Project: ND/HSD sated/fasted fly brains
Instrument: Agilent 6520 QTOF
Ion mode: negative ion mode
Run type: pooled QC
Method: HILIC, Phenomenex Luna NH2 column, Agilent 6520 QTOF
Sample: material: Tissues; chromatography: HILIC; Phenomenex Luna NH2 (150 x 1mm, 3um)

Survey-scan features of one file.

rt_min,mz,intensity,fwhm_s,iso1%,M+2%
9.55,177.043,1.1e3,7,-,-
9.55,279.234,7.7e2,15,-,-
9.57,235.182,1.0e3,19,-,-
9.58,819.442,1.8e3,8,-,-
9.58,174.024,8.3e2,12,-,-
9.60,693.448,2.4e3,12,49,-
9.60,819.438,1.8e3,17,-,-
9.60,770.499,1.4e3,13,48,-
9.60,183.016,9.4e2,6,-,-
9.62,694.448,9.3e2,13,-,-
9.62,413.209,7.4e2,12,-,-
9.62,277.215,7.2e2,10,-,-
9.63,817.423,1.2e3,5,-,-
9.65,691.432,1.5e3,10,50,-
9.65,218.021,8.8e2,10,-,-
9.65,184.010,8.5e2,20,-,-
9.65,768.478,7.0e2,15,-,-
9.67,838.432,9.0e2,20,60,-
9.67,840.445,8.5e2,21,-,-
9.68,794.446,1.1e3,13,54,-
9.70,776.449,1.5e3,13,56,-
9.70,171.137,1.3e3,44,-,-
9.70,149.986,1.2e3,23,-,-
9.70,261.058,8.0e2,12,-,-
9.72,792.431,7.6e2,10,-,-
9.73,796.447,1.2e3,19,-,-
9.75,339.032,9.7e2,24,-,-
9.75,183.013,9.3e2,13,-,-
9.75,435.081,7.9e2,20,-,-
9.75,1015.985,7.8e2,16,-,-
9.75,354.028,7.0e2,7,-,-
9.77,194.939,1.4e3,5,-,-
9.77,241.083,9.4e2,6,-,-
9.80,285.099,2.4e3,69,21,-
9.80,292.892,7.4e2,10,-,-
9.82,256.235,7.6e2,25,-,-
9.83,249.034,2.0e3,23,-,-
9.83,728.449,1.8e3,11,47,-
9.83,210.924,1.7e3,30,-,-
9.83,192.901,8.3e2,15,-,-
